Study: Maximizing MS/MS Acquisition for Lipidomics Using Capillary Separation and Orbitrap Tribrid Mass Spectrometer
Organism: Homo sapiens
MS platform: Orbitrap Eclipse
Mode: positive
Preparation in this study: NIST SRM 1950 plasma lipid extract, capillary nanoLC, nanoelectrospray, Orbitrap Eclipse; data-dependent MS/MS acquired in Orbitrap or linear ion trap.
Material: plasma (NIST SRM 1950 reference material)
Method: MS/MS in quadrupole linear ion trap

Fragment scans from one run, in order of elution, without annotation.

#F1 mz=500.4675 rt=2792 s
ABUNDANT (50-100%): 74.0800
LESS ABUNDANT (15-50%): 75.0250
LOW ABUNDANCE (0-15%): 203.0970 / 381.2841 / 389.3350 / 467.3450 / 101.8990 / 445.2360 / 103.1401 / 283.0811 / 473.5630 / 417.6880 / 132.9840 / 264.9830 / 444.3890 / 110.9320 / 387.1121 / 90.8670 / 86.0890 / 484.4400 / 399.2550 / 241.2400 / 59.0620 / 203.8130 / 360.1160 / 493.4690 / 485.4660 / 326.7591 / 94.9470 / 385.6611 / 204.2100 / 319.2230 / 118.0710 / 72.8930 / 185.0401 / 386.3371

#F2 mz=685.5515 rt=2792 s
ABUNDANT (50-100%): 570.5950
LESS ABUNDANT (15-50%): 359.7100 / 360.1060 / 358.9741
LOW ABUNDANCE (0-15%): 284.7280 / 570.2791 / 356.0280 / 429.9300 / 429.0330 / 354.9531 / 91.0450 / 123.1481 / 231.0600 / 225.1330 / 272.3300 / 220.9700 / 151.0840 / 571.0970 / 314.0760 / 476.2361 / 537.5101 / 383.1530 / 426.2191 / 154.8170 / 442.2720 / 566.6221 / 419.8720 / 359.3420 / 414.3011 / 281.0970 / 265.0980 / 367.1950 / 364.3900 / 468.7350 / 370.3970 / 226.2190

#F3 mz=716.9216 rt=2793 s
ABUNDANT (50-100%): 511.9861 / 427.7770 / 385.6820 / 579.9230 / 469.8730
LESS ABUNDANT (15-50%): 515.8610 / 607.0261 / 426.8470 / 442.8320 / 357.8950 / 592.9280 / 399.8830 / 543.9481 / 484.8240 / 511.3070 / 564.8250 / 565.8771 / 510.8900 / 468.8481 / 441.7330 / 537.8780 / 356.7370
LOW ABUNDANCE (0-15%): 516.8730 / 384.8841 / 514.7730 / 579.2581 / 383.7590 / 522.6030 / 494.6640 / 522.9050 / 523.8771 / 440.8860 / 565.3741 / 398.8351 / 401.0190 / 495.8320

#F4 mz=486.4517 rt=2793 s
ABUNDANT (50-100%): 59.9410 / 102.1230
LESS ABUNDANT (15-50%): 394.0891 / 84.9601 / 346.3040 / 359.7951 / 433.1600 / 445.3201 / 358.7350 / 455.9240 / 61.0340 / 340.2330 / 375.7900 / 375.4341 / 145.0181 / 469.3730 / 58.9800 / 315.2790 / 234.0630
LOW ABUNDANCE (0-15%): 95.0720 / 360.1880 / 452.1900 / 121.0060 / 144.1230 / 320.2341 / 66.9750 / 57.0221 / 431.3380 / 407.8250 / 467.3531 / 71.9230 / 289.3310 / 323.9980 / 74.0790 / 169.0980 / 184.1160

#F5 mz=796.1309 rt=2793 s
ABUNDANT (50-100%): 102.0920
LOW ABUNDANCE (0-15%): 553.2160 / 184.0990 / 585.1000 / 525.8290 / 468.7880 / 334.1580 / 510.9411 / 737.6660 / 558.0220 / 584.7640 / 552.7700 / 589.0860 / 565.9120 / 469.7350 / 675.3110 / 441.9400 / 440.0850 / 619.1960 / 588.7610 / 539.9870 / 413.4241 / 329.2530 / 409.8660 / 537.2080 / 401.1200 / 399.9331 / 440.9280 / 496.0321 / 398.8670

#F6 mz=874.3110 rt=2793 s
ABUNDANT (50-100%): 314.2530 / 575.4740 / 577.5261
LESS ABUNDANT (15-50%): 601.7140 / 601.4130 / 265.1741
LOW ABUNDANCE (0-15%): 603.7090 / 108.9541 / 165.1711 / 184.1000 / 95.0291 / 650.3651 / 711.2610 / 691.4660 / 223.0211 / 746.5110 / 513.6590 / 558.4020 / 600.3680 / 459.9081 / 574.1260 / 629.3760 / 487.8841 / 526.1090 / 287.1470 / 217.1180 / 402.0301 / 578.7460 / 761.9430 / 623.8340 / 529.1840 / 411.7180 / 633.8640 / 632.2100 / 810.1220 / 691.1180

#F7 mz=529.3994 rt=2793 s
ABUNDANT (50-100%): 102.1421
LESS ABUNDANT (15-50%): 184.0710 / 104.1440 / 103.0870
LOW ABUNDANCE (0-15%): 511.2940 / 85.0871 / 86.0800 / 202.1520 / 245.2410 / 471.1530 / 346.1860 / 411.3661 / 58.9371 / 250.1020 / 191.1970 / 60.0580 / 273.7780 / 81.0490 / 487.1030 / 177.1051 / 88.9880 / 141.0790 / 117.0291 / 331.3280 / 283.2220

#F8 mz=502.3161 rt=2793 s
ABUNDANT (50-100%): 88.1231
LOW ABUNDANCE (0-15%): 74.0341 / 119.0710 / 308.2531 / 71.0510 / 133.0051 / 75.0300 / 467.3491 / 399.9740 / 359.2050 / 173.9401 / 170.8981 / 443.2610 / 89.0151 / 165.1421 / 341.2310 / 103.1310 / 173.0600 / 383.2570 / 407.9850 / 159.0271 / 231.0341 / 366.7370 / 359.7480 / 361.2101 / 259.0280 / 394.2341 / 325.7330 / 372.3220 / 123.8451 / 392.3280 / 345.7990 / 110.0590 / 187.1140 / 347.7691 / 93.0190

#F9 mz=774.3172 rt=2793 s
ABUNDANT (50-100%): 510.9570 / 715.9560 / 514.8300 / 542.8740 / 578.9860
LESS ABUNDANT (15-50%): 468.9131 / 426.8760 / 384.7390 / 606.0051 / 483.8021 / 441.7841 / 356.8110 / 399.7510 / 553.0530 / 564.8570 / 591.9510 / 526.9450 / 400.7510
LOW ABUNDANCE (0-15%): 495.8160 / 537.8670 / 467.8580 / 525.8771 / 440.8300 / 563.8280 / 593.6410 / 316.3100 / 184.0200 / 515.9700 / 315.3771 / 511.8930 / 541.8781 / 442.6750 / 536.9340 / 510.0000 / 442.2250 / 498.8700

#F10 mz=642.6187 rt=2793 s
ABUNDANT (50-100%): 369.1920
LESS ABUNDANT (15-50%): 537.1590 / 509.3980 / 633.4951 / 341.2480 / 179.1771 / 364.2050 / 540.4291 / 508.8920 / 147.0221
LOW ABUNDANCE (0-15%): 135.0610 / 615.0640 / 383.8500 / 84.9980 / 468.8311 / 95.0380 / 68.9781 / 607.7400 / 287.1880 / 215.0360 / 165.1421 / 83.1180 / 311.1300 / 126.0640 / 483.7120 / 123.0410 / 168.9940 / 401.4200 / 356.8900 / 510.8420 / 360.3460 / 104.9770 / 83.9350 / 125.0920 / 405.9081 / 318.7940

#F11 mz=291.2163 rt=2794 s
ABUNDANT (50-100%): 121.0310 / 197.0550
LESS ABUNDANT (15-50%): 56.9251 / 81.0030 / 114.9740 / 273.2380 / 213.0870 / 263.2501 / 109.1351 / 123.0220 / 58.9931 / 147.1880 / 132.9510 / 95.0290
LOW ABUNDANCE (0-15%): 99.1311 / 135.0761 / 171.0270 / 83.0620 / 190.9620 / 164.9161 / 89.0100 / 231.1210 / 70.9360 / 193.1780 / 137.1220 / 143.0610 / 232.9670 / 247.0040 / 245.0911 / 179.0450 / 249.1740 / 119.0350 / 276.2730 / 149.0051 / 69.0531 / 255.1290

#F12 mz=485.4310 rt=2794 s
ABUNDANT (50-100%): 59.9291
LESS ABUNDANT (15-50%): 58.9681
LOW ABUNDANCE (0-15%): 358.9140 / 432.7900 / 327.0000 / 269.0970 / 155.8520 / 202.1121 / 468.1470 / 226.9670 / 470.2110 / 444.2140 / 240.9550 / 469.3970 / 73.8800 / 203.0360 / 382.1300 / 425.9250 / 373.8231 / 385.4600 / 313.0381 / 184.0040 / 243.2950 / 285.1041 / 148.0820 / 231.7670 / 338.3410 / 286.1240 / 377.8720 / 191.0411 / 440.3230 / 108.9830 / 145.0100 / 369.1390 / 138.9110 / 402.8000

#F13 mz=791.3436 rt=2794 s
ABUNDANT (50-100%): 102.0910 / 184.0670
LESS ABUNDANT (15-50%): 636.8540 / 316.3331 / 142.0900 / 722.6040
LOW ABUNDANCE (0-15%): 591.5280 / 507.9601 / 662.3240 / 557.3510 / 158.0350 / 760.5081 / 389.2720 / 734.5591 / 543.9260 / 553.2921 / 550.8140 / 614.6960 / 468.0590 / 203.1140 / 493.5470 / 765.6790 / 503.9570 / 385.8470 / 667.5740 / 549.1151 / 407.8570 / 415.6510 / 486.7820 / 776.4821 / 514.4160 / 758.4680 / 527.2100 / 522.3220 / 525.2100 / 751.4060

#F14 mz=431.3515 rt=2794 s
ABUNDANT (50-100%): 361.0850
LESS ABUNDANT (15-50%): 166.9840 / 90.9750 / 165.0441 / 73.0040
LOW ABUNDANCE (0-15%): 149.1160 / 88.0850 / 343.1241 / 359.9760 / 85.0811 / 413.2860 / 150.9020 / 358.9160 / 360.4301 / 165.9401 / 189.0400 / 359.6511 / 164.2080 / 389.3430 / 81.0480 / 356.0600 / 95.0140 / 371.1970 / 109.1021 / 217.1600 / 345.1180 / 178.8271 / 257.2860 / 373.3440 / 302.1730 / 329.4080 / 375.1761 / 341.1080 / 70.8920 / 247.1820 / 216.0431

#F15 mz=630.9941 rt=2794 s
ABUNDANT (50-100%): 356.7510
LESS ABUNDANT (15-50%): 398.6681 / 371.7021 / 372.8040 / 441.2291 / 413.6850 / 549.0291 / 399.1610 / 506.9120 / 455.8490 / 422.9480
LOW ABUNDANCE (0-15%): 482.9340 / 566.9660 / 464.7500 / 413.3391 / 374.0750 / 355.7590 / 549.4200 / 370.7270 / 414.0540 / 264.2240 / 378.8511 / 481.7970 / 357.3061 / 396.6750 / 206.1340 / 354.7681 / 498.5011 / 525.0281 / 465.0951 / 437.4630 / 511.0091 / 571.4230 / 533.0970 / 353.0470 / 495.8020

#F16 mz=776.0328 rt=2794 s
ABUNDANT (50-100%): 510.9550 / 716.1130 / 542.9611 / 468.9200 / 384.8300 / 426.8510 / 514.8151 / 578.9130
LESS ABUNDANT (15-50%): 606.1071 / 483.7940 / 441.8270 / 591.9841 / 564.8521 / 526.9141 / 552.9480
LOW ABUNDANCE (0-15%): 400.8300 / 515.7220 / 525.8701 / 399.6710 / 357.0320 / 425.7460 / 495.8690 / 467.8270 / 472.7330 / 610.9000 / 563.9750 / 442.8510 / 484.8000 / 537.8110 / 592.8331 / 400.0220 / 479.8630 / 383.9360 / 511.8740 / 481.8761 / 509.8940

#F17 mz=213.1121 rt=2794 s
ABUNDANT (50-100%): 213.1100 / 69.0781 / 99.0381
LESS ABUNDANT (15-50%): 56.9590 / 54.9211 / 125.9891 / 141.0410 / 81.0910 / 97.1060
LOW ABUNDANCE (0-15%): 111.1270 / 157.0670 / 107.0720 / 85.0230 / 79.0510 / 108.9831 / 124.9571 / 67.0730 / 153.0790 / 185.1620 / 83.0740 / 171.1761 / 139.1040 / 72.9781 / 121.1360 / 148.9780 / 70.9930 / 135.0630 / 105.0101 / 143.1120 / 166.9881 / 184.8300 / 144.8720 / 95.0320 / 90.9860 / 168.8630 / 177.1770

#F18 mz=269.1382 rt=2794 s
ABUNDANT (50-100%): 99.1141 / 100.0571
LESS ABUNDANT (15-50%): 54.9780 / 158.1141 / 57.0321
LOW ABUNDANCE (0-15%): 55.9550 / 227.9070 / 70.9310 / 228.2641 / 88.0560 / 102.0460 / 156.0801 / 163.1180 / 69.0370 / 188.0891 / 175.1130 / 81.8750 / 252.1321 / 84.9290 / 109.1180 / 82.9961 / 58.9460 / 97.0321 / 242.2050 / 143.0640 / 141.0510 / 67.0391 / 57.9011 / 69.9641 / 165.0970 / 124.0000 / 170.9240 / 136.1020 / 154.1801 / 210.8760 / 172.1111

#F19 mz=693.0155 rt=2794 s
ABUNDANT (50-100%): 549.9800
LESS ABUNDANT (15-50%): 522.8441 / 507.8021 / 465.7410 / 424.0391
LOW ABUNDANCE (0-15%): 554.8600 / 357.1310 / 466.1450 / 424.7541 / 438.8980 / 511.8701 / 494.7350 / 399.9470 / 368.9910 / 411.4450 / 411.0730 / 439.7720 / 353.7971 / 522.2991 / 632.2480 / 497.7531 / 480.0571 / 436.8621 / 523.2240 / 358.8151 / 581.8210 / 381.3870 / 509.1010 / 618.3990 / 691.4190 / 382.6730 / 423.4770 / 658.1580 / 400.8020 / 470.3010 / 484.2881

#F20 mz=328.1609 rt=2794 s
ABUNDANT (50-100%): 239.0580 / 221.1250
LESS ABUNDANT (15-50%): 225.0340 / 99.0120
LOW ABUNDANCE (0-15%): 73.0870 / 91.0351 / 153.1371 / 102.1151 / 233.7640 / 243.9460 / 228.9400 / 226.9810 / 154.0630 / 268.0681 / 128.1461 / 99.8730 / 220.7630 / 233.1160 / 90.0900 / 111.1050 / 85.0020 / 141.8261 / 149.1720 / 234.0830 / 300.1241 / 229.9530 / 250.9591 / 216.0670 / 251.9800 / 175.9611 / 293.1091 / 57.9580 / 133.0140 / 82.9960 / 182.8561 / 203.0720

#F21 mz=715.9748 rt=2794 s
ABUNDANT (50-100%): 428.9001 / 512.9500 / 470.7721 / 386.7910 / 581.0200 / 608.0250
LESS ABUNDANT (15-50%): 565.9320 / 523.7361 / 443.7720 / 524.0770 / 495.7990 / 401.7400 / 516.8041 / 593.9871 / 358.8270 / 400.8450 / 469.7910 / 538.7681 / 384.8530 / 485.9560 / 442.6500 / 402.8210 / 425.9630 / 484.7730 / 544.8740
LOW ABUNDANCE (0-15%): 498.9550 / 545.1770 / 517.8180 / 525.8440 / 385.7880 / 566.8670 / 551.8640 / 527.8480 / 511.8870 / 398.7791 / 579.8461

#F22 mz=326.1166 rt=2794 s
ABUNDANT (50-100%): 242.0290
LESS ABUNDANT (15-50%): 59.0010
LOW ABUNDANCE (0-15%): 183.1230 / 121.1130 / 88.9870 / 71.0310 / 57.0630 / 85.0460 / 88.0660 / 284.0630 / 227.9531 / 224.0840 / 268.0910 / 235.1271 / 273.1280 / 240.2300 / 210.2010 / 165.1930 / 62.0631 / 147.1700 / 269.9771 / 265.9770 / 217.8960 / 178.1600 / 118.1430 / 175.2080 / 308.0440 / 252.8640 / 186.1440 / 221.2800 / 187.0140 / 116.9400 / 229.2460 / 281.1980 / 99.9970 / 252.0961

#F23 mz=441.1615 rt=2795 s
ABUNDANT (50-100%): 99.1051 / 102.1410 / 371.6671
LESS ABUNDANT (15-50%): 100.0151 / 353.0840 / 58.9730 / 357.7340 / 399.8340
LOW ABUNDANCE (0-15%): 352.1351 / 117.0700 / 60.0821 / 357.2961 / 353.6700 / 174.9450 / 358.0400 / 355.8000 / 228.0990 / 201.2050 / 424.1251 / 202.0741 / 56.9461 / 295.0701 / 404.1090 / 71.0240 / 290.2650 / 72.9991 / 403.7111 / 57.9111 / 157.0981 / 204.1230 / 192.9260 / 184.1681 / 124.1350 / 159.1690 / 237.2251 / 291.2340

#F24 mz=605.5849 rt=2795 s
ABUNDANT (50-100%): 346.3990 / 570.5540 / 299.3160 / 95.0740
LESS ABUNDANT (15-50%): 121.0460 / 81.1070 / 85.0560 / 109.0240 / 97.0441 / 123.0611 / 299.7120 / 83.0600 / 267.2490 / 69.1011
LOW ABUNDANCE (0-15%): 111.0270 / 563.8530 / 505.8940 / 564.1920 / 66.9520 / 500.1681 / 114.9020 / 499.5570 / 202.1130 / 177.1720 / 435.9400 / 472.8451 / 237.0450 / 522.0690 / 549.2880 / 430.7440 / 134.9461 / 379.2550 / 313.1001 / 132.9441 / 527.1360 / 430.3890

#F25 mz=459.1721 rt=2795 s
ABUNDANT (50-100%): 239.0130 / 224.9980 / 221.1211 / 149.0040 / 222.0990 / 166.9370 / 159.0080
LESS ABUNDANT (15-50%): 300.3181 / 150.0161 / 225.8400 / 299.9030 / 299.0560 / 239.8780 / 226.1890 / 168.0231 / 91.0580 / 370.1030 / 285.9800 / 240.2030 / 73.0210
LOW ABUNDANCE (0-15%): 246.0441 / 228.0211 / 295.0460 / 123.0011 / 312.6750 / 150.9010 / 314.0701 / 238.2130 / 229.1450 / 295.8720 / 215.2331 / 227.1720 / 390.1880 / 296.3551 / 85.1200 / 313.2020

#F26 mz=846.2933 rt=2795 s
ABUNDANT (50-100%): 225.0161 / 239.0260 / 221.0081
LESS ABUNDANT (15-50%): 294.9230 / 299.0900 / 167.0090 / 369.0370 / 511.5260 / 149.0000 / 184.1440 / 355.0471 / 295.2660 / 817.8670 / 547.4420
LOW ABUNDANCE (0-15%): 756.8391 / 286.2550 / 226.8560 / 399.2350 / 513.8110 / 418.3571 / 527.0010 / 787.8000 / 575.4951 / 677.2970 / 448.9920 / 575.8660 / 656.1270 / 573.5990 / 784.1760 / 589.0410 / 440.8110 / 800.6380 / 73.0630 / 269.0040 / 400.3780 / 357.1990

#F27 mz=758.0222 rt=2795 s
ABUNDANT (50-100%): 184.0200 / 552.9811
LESS ABUNDANT (15-50%): 299.0420 / 384.7891 / 510.9040 / 426.6520 / 525.8521 / 358.9750 / 356.8050 / 468.9070 / 400.8390 / 415.0440 / 484.8591 / 483.8100
LOW ABUNDANCE (0-15%): 584.9200 / 354.9980 / 495.6850 / 429.0300 / 557.9180 / 149.0400 / 341.0250 / 537.9590 / 344.8140 / 496.0471 / 280.9521 / 526.7690 / 442.9610 / 238.8920 / 441.9580 / 167.0201 / 221.1190 / 225.2511 / 511.5191 / 503.1211 / 468.5291 / 239.2460

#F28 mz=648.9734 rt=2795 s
ABUNDANT (50-100%): 549.0421 / 356.8031 / 464.8260 / 482.9530 / 497.7730
LESS ABUNDANT (15-50%): 440.8080 / 413.9170 / 506.9840 / 398.9110 / 371.7170 / 422.7120 / 285.3481 / 528.8210 / 395.4451 / 412.7461 / 413.4280 / 522.0660 / 539.0131 / 480.7870
LOW ABUNDANCE (0-15%): 391.9460 / 396.3300 / 97.0900 / 480.0780 / 621.9340 / 396.9630 / 398.0121 / 373.1460 / 264.2211 / 399.2370 / 623.9530 / 367.3510 / 549.6050 / 449.4530 / 203.8090 / 371.1990 / 542.0440

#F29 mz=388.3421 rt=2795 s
ABUNDANT (50-100%): 129.0021 / 111.0120 / 147.1100
LESS ABUNDANT (15-50%): 101.0760 / 71.0100
LOW ABUNDANCE (0-15%): 285.0060 / 355.0370 / 225.9850 / 56.9720 / 241.1580 / 73.0420 / 91.0200 / 202.0360 / 226.9300 / 88.1100 / 73.9730 / 55.0521 / 227.9040 / 224.1790 / 371.0760 / 301.9141 / 242.1361 / 284.1080 / 221.8591 / 162.0481 / 245.9271 / 240.2670 / 101.9600 / 149.0750 / 286.2241 / 222.9450 / 258.9411 / 360.2271 / 192.1090 / 293.2551 / 83.0161

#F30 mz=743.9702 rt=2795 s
ABUNDANT (50-100%): 620.9130 / 538.9230
LESS ABUNDANT (15-50%): 511.8550 / 496.9060 / 454.6720 / 412.8611 / 469.8470 / 427.8050 / 525.9290 / 578.8580
LOW ABUNDANCE (0-15%): 384.7620 / 455.1130 / 399.7910 / 426.7270 / 483.7610 / 356.7881 / 441.6620 / 429.0301 / 428.2100 / 561.9360 / 510.8760 / 537.4750 / 543.9991 / 184.0631 / 412.4430 / 701.7410 / 498.7570 / 511.3660 / 536.9191 / 411.7570 / 442.0230 / 385.2220 / 702.1140 / 468.7540 / 526.4240 / 514.9420

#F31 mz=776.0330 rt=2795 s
ABUNDANT (50-100%): 512.8740 / 544.8640 / 470.8060
LESS ABUNDANT (15-50%): 718.0200 / 516.9371 / 485.8360 / 581.0230 / 386.8310 / 608.0341 / 428.9980 / 443.7551 / 554.8860 / 580.7030 / 593.8940 / 469.9380 / 401.9751 / 515.8771
LOW ABUNDANCE (0-15%): 527.9211 / 486.6841 / 385.9800 / 511.8521 / 528.7680 / 426.9030 / 486.2130 / 402.9110 / 497.9021 / 567.0130 / 517.6620 / 544.1420 / 541.9131 / 357.6600 / 529.1340 / 565.9600 / 594.2140 / 524.7581 / 540.1100

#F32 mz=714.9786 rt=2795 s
ABUNDANT (50-100%): 509.9710 / 425.8370 / 578.0080 / 605.1050 / 467.9120 / 383.8021
LESS ABUNDANT (15-50%): 513.9171 / 440.7940 / 541.9210 / 398.7330 / 482.9960 / 355.7500 / 424.7640 / 591.0740 / 562.8740 / 399.6681 / 563.8680
LOW ABUNDANCE (0-15%): 382.7661 / 514.8320 / 397.8170 / 354.7090 / 121.1610 / 466.7140 / 471.8340 / 439.8860 / 514.4440 / 508.7390 / 371.7820 / 548.7020 / 493.0390 / 520.8860 / 370.6820 / 356.2850 / 577.5870 / 537.1021 / 494.8340

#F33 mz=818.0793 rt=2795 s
ABUNDANT (50-100%): 553.0520 / 356.8220
LESS ABUNDANT (15-50%): 468.7841 / 400.7640 / 184.1010 / 384.7941 / 584.7450 / 585.2400 / 583.8210 / 758.1080 / 396.9311 / 427.1140 / 510.7231 / 523.0870 / 426.7980
LOW ABUNDANCE (0-15%): 184.9411 / 635.2700 / 442.8091 / 588.0680 / 565.8810 / 358.7160 / 523.7530 / 501.8971 / 357.7310 / 480.2970 / 500.0191 / 578.1190 / 564.7730 / 537.8610 / 579.7270 / 786.2650 / 526.8630 / 477.8990 / 496.0020 / 525.8230 / 326.9920

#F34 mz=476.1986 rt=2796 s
ABUNDANT (50-100%): 142.0240 / 372.1740 / 223.0781
LESS ABUNDANT (15-50%): 149.0030 / 299.9630 / 302.0781 / 240.9810 / 225.0610 / 226.9881 / 239.0450 / 240.0480 / 242.2200 / 228.0850 / 357.9831 / 202.0940 / 376.0980 / 226.1790 / 300.9680 / 221.8680 / 225.8140 / 419.2101 / 167.9441 / 297.9510 / 334.9711 / 312.9650 / 356.0310 / 243.1211 / 366.7861
LOW ABUNDANCE (0-15%): 314.9081 / 296.8230 / 102.0100 / 369.8530 / 224.2230 / 445.8900 / 221.0141 / 184.1291

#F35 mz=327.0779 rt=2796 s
ABUNDANT (50-100%): 239.0280 / 221.1240
LESS ABUNDANT (15-50%): 224.9770 / 98.9690
LOW ABUNDANCE (0-15%): 90.9631 / 233.9760 / 226.8190 / 102.1080 / 56.9801 / 72.9520 / 310.1311 / 147.0370 / 149.0160 / 175.8050 / 230.1610 / 172.9440 / 252.0000 / 153.9610 / 83.0181 / 69.0521 / 286.0110 / 111.1210 / 265.0770 / 137.0990 / 227.1570 / 219.9671 / 140.0530 / 174.9541 / 171.1761 / 240.7550 / 216.0650 / 273.9840 / 232.8180 / 169.1800 / 152.8931 / 219.1950

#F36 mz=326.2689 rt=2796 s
ABUNDANT (50-100%): 242.0130
LESS ABUNDANT (15-50%): 58.9641
LOW ABUNDANCE (0-15%): 283.9550 / 121.0620 / 56.9720 / 183.0520 / 70.9551 / 117.1181 / 265.9820 / 95.0410 / 175.1440 / 89.0251 / 308.1441 / 84.9630 / 99.9821 / 309.1941 / 283.1441 / 112.9761 / 130.9990 / 224.2271 / 165.1250 / 217.2010 / 267.8890 / 68.9441 / 98.9260 / 251.1750 / 206.8821 / 44.9021 / 260.1300 / 226.9541 / 290.1810 / 164.0931 / 282.2000 / 213.0430 / 240.1360 / 188.8920

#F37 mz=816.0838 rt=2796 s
ABUNDANT (50-100%): 184.0950
LESS ABUNDANT (15-50%): 550.9280 / 756.1050
LOW ABUNDANCE (0-15%): 466.8591 / 511.0691 / 382.8820 / 709.8220 / 524.9180 / 798.2751 / 354.9410 / 639.0090 / 634.1520 / 385.3740 / 744.9360 / 508.8591 / 185.1850 / 556.1220 / 224.9120 / 727.9200 / 86.1060 / 720.5300 / 496.7730 / 578.2320 / 522.8460 / 577.7831 / 582.8760 / 374.0610 / 455.7940 / 454.0530 / 518.0930 / 440.9741 / 425.0720 / 779.7450 / 743.6480 / 358.8440 / 291.3340

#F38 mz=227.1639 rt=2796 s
ABUNDANT (50-100%): 55.0451 / 83.0441
LESS ABUNDANT (15-50%): 72.9921
LOW ABUNDANCE (0-15%): 100.1310 / 107.0790 / 209.1720 / 69.0061 / 97.0601 / 56.9221 / 81.0100 / 121.0910 / 52.9011 / 166.9951 / 168.9981 / 125.1270 / 185.1800 / 129.0310 / 171.0240 / 109.0200 / 66.9330 / 135.1511 / 70.9801 / 137.0330

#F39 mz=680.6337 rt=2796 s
ABUNDANT (50-100%): 551.3580 / 495.3920 / 662.6520
LESS ABUNDANT (15-50%): 607.1920 / 663.3970 / 312.2530 / 607.5840 / 472.6880 / 388.8240 / 556.8060 / 514.8690 / 100.0960
LOW ABUNDANCE (0-15%): 430.8800 / 443.9410 / 445.7680 / 88.0660 / 156.9800 / 387.9501 / 429.8881 / 551.9821 / 529.8051 / 552.5781 / 631.3780 / 446.9431 / 550.7280 / 102.1190 / 327.3120 / 373.2870 / 233.1111 / 335.2240 / 360.8331 / 588.8640 / 372.3611 / 561.0030 / 511.1500 / 515.2670

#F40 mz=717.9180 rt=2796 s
ABUNDANT (50-100%): 88.0640 / 430.7520 / 428.7751
LESS ABUNDANT (15-50%): 514.8300 / 554.9280 / 358.7671 / 429.8310 / 567.6300 / 183.9110 / 568.0950 / 496.8071 / 472.7631 / 511.9361 / 510.8530 / 526.0780 / 482.8960 / 427.9530 / 541.1771 / 660.0071 / 485.0030 / 509.8151 / 401.8650 / 449.4081 / 553.9131 / 483.9771 / 500.8860 / 412.0640 / 425.8031 / 444.2581 / 360.3700 / 525.6620 / 497.7350 / 597.8340 / 580.8720 / 85.9020 / 621.1230
